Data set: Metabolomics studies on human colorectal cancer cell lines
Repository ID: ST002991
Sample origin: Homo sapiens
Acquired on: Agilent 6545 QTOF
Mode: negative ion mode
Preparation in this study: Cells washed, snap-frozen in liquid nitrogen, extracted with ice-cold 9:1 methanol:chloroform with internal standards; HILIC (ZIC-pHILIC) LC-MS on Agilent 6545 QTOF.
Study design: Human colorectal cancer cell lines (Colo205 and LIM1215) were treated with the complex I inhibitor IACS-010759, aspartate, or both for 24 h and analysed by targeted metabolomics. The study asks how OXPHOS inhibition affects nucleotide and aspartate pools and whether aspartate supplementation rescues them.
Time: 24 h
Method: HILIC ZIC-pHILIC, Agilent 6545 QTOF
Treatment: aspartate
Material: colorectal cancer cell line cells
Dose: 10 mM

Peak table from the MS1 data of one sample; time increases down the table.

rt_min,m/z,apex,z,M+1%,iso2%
25.98,418.099,2.3e3,-,-,-
25.99,329.924,4.4e3,-,-,-
26.01,310.934,3.4e3,-,-,-
26.01,512.872,2.4e3,-,-,-
26.02,198.959,8.3e3,-,-,-
26.03,242.979,2.2e3,-,-,-
26.07,197.964,2.4e3,-,-,-
26.08,147.028,2.4e3,-,-,-
26.09,232.925,6.0e3,-,-,-
26.09,437.088,2.3e3,-,-,-
26.09,430.857,2.3e3,-,-,-
26.14,197.957,3.1e3,-,-,-
26.18,198.968,6.4e3,-,-,-
26.19,170.996,4.1e3,-,-,-
26.19,344.061,3.0e3,-,-,-
26.19,606.861,2.2e3,1,44,-
26.20,173.104,3.1e3,-,-,-
26.20,390.910,2.7e3,-,-,-
26.20,330.944,2.1e3,-,-,-
26.21,588.878,6.5e3,-,-,-
26.23,329.944,2.3e3,-,-,-
26.24,198.959,9.1e3,-,-,-
26.24,510.875,8.8e3,-,-,-
26.24,232.942,5.2e3,-,-,-
26.24,174.957,3.0e3,-,-,-
26.25,411.112,3.2e3,-,-,-
26.26,492.863,2.7e3,1,45,-
26.27,510.902,3.8e3,-,-,-
26.27,587.855,3.6e3,-,-,-
26.29,96.960,8.6e3,-,-,-
26.31,336.920,2.2e3,-,-,-
26.31,956.971,2.0e3,-,-,-
26.32,274.913,3.2e3,-,-,-
26.33,417.094,8.4e3,-,-,-
26.33,571.840,2.0e3,-,-,-
26.34,197.958,3.0e3,-,-,-
26.35,336.898,4.1e3,-,-,-
26.35,437.091,2.1e3,-,-,-
26.36,640.860,3.1e3,-,-,-
26.36,373.082,2.0e3,1,33,-
26.37,196.909,3.2e3,-,-,-
26.37,352.872,2.2e3,-,-,-
26.38,302.927,2.2e3,-,-,-
26.40,174.957,3.8e3,-,-,-
26.41,434.122,2.1e3,-,-,-
26.42,666.829,5.0e3,-,-,-
26.42,668.826,2.3e3,-,-,-
26.43,197.958,3.2e3,-,-,-
26.43,511.875,2.9e3,-,-,-
26.46,173.973,2.4e3,-,-,-
26.46,589.877,2.3e3,-,-,-
26.47,469.943,2.4e3,-,-,-
26.49,512.873,2.7e3,-,-,-
26.49,570.865,2.0e3,-,-,-
26.50,389.913,3.2e3,-,-,-
26.50,526.067,2.3e3,-,-,-
26.51,417.095,9.3e3,-,-,-
26.51,652.082,2.0e3,-,-,-
26.52,466.892,7.3e3,1,35,-
26.53,272.899,3.4e3,-,-,-
26.53,326.031,3.1e3,-,-,-
26.53,545.844,2.3e3,-,-,-
26.54,436.109,4.7e3,-,-,-
26.54,165.018,4.4e3,-,-,-
26.54,329.946,2.4e3,-,-,-
26.54,432.896,2.4e3,-,-,-
26.55,326.036,2.5e3,-,-,-
26.56,434.122,3.0e3,-,-,-
26.58,335.037,2.8e3,-,-,-
26.58,273.885,2.4e3,-,-,-
26.59,257.924,2.4e3,-,-,-
26.61,590.850,3.6e3,-,-,-
26.62,336.918,2.3e3,-,-,-
26.63,648.817,2.8e3,-,-,-
26.64,418.098,2.7e3,-,-,-
26.65,233.925,2.2e3,-,-,-
26.67,603.987,2.2e3,-,-,-
26.67,352.873,2.2e3,-,-,-
26.68,436.109,5.3e3,-,-,-
26.68,389.913,3.3e3,-,-,-
26.69,344.062,3.3e3,-,-,-
26.69,268.992,2.0e3,-,-,-
26.71,426.075,3.8e3,-,-,-
26.71,426.100,2.5e3,-,-,-
26.71,326.034,2.4e3,-,-,-
26.72,224.020,2.2e3,-,-,-
26.73,242.979,2.1e3,-,-,-
26.74,258.940,3.9e3,-,-,-
26.74,174.956,3.1e3,-,-,-
26.74,174.971,2.3e3,-,-,-
26.77,589.877,2.3e3,-,-,-
26.78,468.866,4.1e3,-,-,-
26.80,390.890,5.3e3,-,-,-
26.80,342.024,2.6e3,-,-,-
26.80,188.998,2.0e3,-,-,-
26.81,287.953,2.0e3,-,-,-
26.82,570.841,3.7e3,-,-,-
26.85,589.851,4.9e3,-,-,-
26.85,240.142,2.6e3,-,-,-
26.85,489.066,2.3e3,-,-,-
